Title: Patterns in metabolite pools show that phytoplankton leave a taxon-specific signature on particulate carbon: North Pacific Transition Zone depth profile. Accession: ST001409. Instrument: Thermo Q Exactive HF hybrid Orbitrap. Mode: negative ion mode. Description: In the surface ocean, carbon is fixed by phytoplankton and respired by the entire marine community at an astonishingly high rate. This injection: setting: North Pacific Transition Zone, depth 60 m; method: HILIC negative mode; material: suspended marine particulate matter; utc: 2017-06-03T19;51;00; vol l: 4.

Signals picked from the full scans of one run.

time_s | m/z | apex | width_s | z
1191 | 110.035 | 2.2e5 | 19 | -
1191 | 121.040 | 1.7e5 | 8 | -
1191 | 125.035 | 1.6e5 | 7 | -
1191 | 99.019 | 1.5e5 | 14 | -
1191 | 137.035 | 1.4e5 | 7 | -
1191 | 114.019 | 1.3e5 | 8 | -
1191 | 61.011 | 1.3e5 | 12 | -
1191 | 184.007 | 9.4e4 | 9 | -
1192 | 82.040 | 1.7e5 | 21 | -
1194 | 227.533 | 2.1e5 | 9 | -
1194 | 129.055 | 1.6e5 | 24 | -
1194 | 158.008 | 1.2e5 | 5 | -
1196 | 132.867 | 1.0e5 | 12 | -
1197 | 311.898 | 1.3e5 | 23 | -
1197 | 103.988 | 1.1e5 | 10 | -
1199 | 177.078 | 8.0e4 | 5 | -
1200 | 125.899 | 4.4e5 | 18 | -
1200 | 110.035 | 2.0e5 | 18 | -
1200 | 72.008 | 1.0e5 | 6 | -
1201 | 100.039 | 1.1e5 | 8 | -
1201 | 213.073 | 1.0e5 | 5 | -
1202 | 61.027 | 3.1e5 | 14 | -
1202 | 171.138 | 9.9e4 | 13 | -
1203 | 158.008 | 9.7e4 | 8 | -
1205 | 61.004 | 1.1e5 | 5 | -
1206 | 61.003 | 1.9e5 | 6 | -
1207 | 133.051 | 1.7e5 | 11 | -
1207 | 149.046 | 1.3e5 | 9 | -
1207 | 189.078 | 1.2e5 | 7 | -
1207 | 111.019 | 1.1e5 | 19 | -
1208 | 88.003 | 1.6e5 | 50 | -
1210 | 138.066 | 2.0e5 | 12 | -
1210 | 65.997 | 1.9e5 | 14 | -
1210 | 125.035 | 1.6e5 | 20 | -
1210 | 99.019 | 1.2e5 | 13 | -
1210 | 256.947 | 9.2e4 | 5 | -
1210 | 216.830 | 9.1e4 | 8 | -
1211 | 101.035 | 1.6e5 | 63 | -
1211 | 310.898 | 1.3e5 | 16 | -
1211 | 162.067 | 1.2e5 | 23 | -
1212 | 172.976 | 8.7e4 | 5 | -
1213 | 117.018 | 1.4e5 | 34 | -
1214 | 61.027 | 3.3e5 | 65 | -
1214 | 135.982 | 9.6e4 | 5 | -
1215 | 118.903 | 9.3e4 | 4 | -
1216 | 104.985 | 1.2e5 | 25 | -
1218 | 61.007 | 2.3e5 | 23 | -
1218 | 123.825 | 7.7e4 | 5 | -
1219 | 256.922 | 8.3e4 | 8 | -
1220 | 105.935 | 2.9e5 | 10 | -
1220 | 311.898 | 1.3e5 | 15 | -
1221 | 61.004 | 2.9e5 | 5 | -
1221 | 107.933 | 9.9e4 | 11 | -
1222 | 61.003 | 2.5e5 | 18 | -
1223 | 227.532 | 1.9e5 | 11 | -
1224 | 61.028 | 2.3e5 | 5 | -
1225 | 61.998 | 1.7e5 | 6 | -
1225 | 103.988 | 1.4e5 | 46 | -
1225 | 118.903 | 8.5e4 | 6 | -
1225 | 132.867 | 8.3e4 | 7 | -
1227 | 117.018 | 1.1e5 | 13 | -
1227 | 171.138 | 9.7e4 | 14 | -
1228 | 61.009 | 2.5e5 | 25 | -
1228 | 184.007 | 9.1e4 | 9 | -
1228 | 76.987 | 2.1e5 | 7 | -
1228 | 74.024 | 2.0e5 | 25 | -
1228 | 138.066 | 2.0e5 | 31 | -
1228 | 111.019 | 2.0e5 | 16 | -
1228 | 186.078 | 1.8e5 | 59 | -
1228 | 190.073 | 1.3e5 | 7 | -
1228 | 113.035 | 1.2e5 | 23 | -
1229 | 60.979 | 1.9e5 | 15 | -
1229 | 226.054 | 1.2e5 | 19 | -
1229 | 311.897 | 9.9e4 | 7 | -
1230 | 120.056 | 4.6e5 | 6 | -
1230 | 118.040 | 4.3e5 | 6 | -
1230 | 107.024 | 4.1e5 | 8 | -
1230 | 107.043 | 4.0e5 | 4 | -
1230 | 124.051 | 3.9e5 | 5 | -
1230 | 121.051 | 3.8e5 | 12 | -
1230 | 157.051 | 3.7e5 | 17 | -
1230 | 66.009 | 3.6e5 | 7 | -
1230 | 98.024 | 3.4e5 | 14 | -
1230 | 150.067 | 3.0e5 | 18 | -
1230 | 65.997 | 2.9e5 | 9 | -
1230 | 123.055 | 2.9e5 | 12 | -
1230 | 90.009 | 2.7e5 | 6 | -
1230 | 192.972 | 2.5e5 | 13 | -
1230 | 162.067 | 2.3e5 | 8 | -
1230 | 97.040 | 2.3e5 | 10 | -
1230 | 121.040 | 2.3e5 | 10 | -
1230 | 152.046 | 1.8e5 | 11 | -
1230 | 111.055 | 1.8e5 | 28 | -
1230 | 177.078 | 1.6e5 | 14 | -
1230 | 123.019 | 1.6e5 | 5 | -
1230 | 164.046 | 1.2e5 | 7 | -
1230 | 100.039 | 8.9e4 | 17 | -
1231 | 96.008 | 1.7e5 | 25 | -
1231 | 172.062 | 1.2e5 | 7 | -
1232 | 157.015 | 1.8e5 | 52 | -
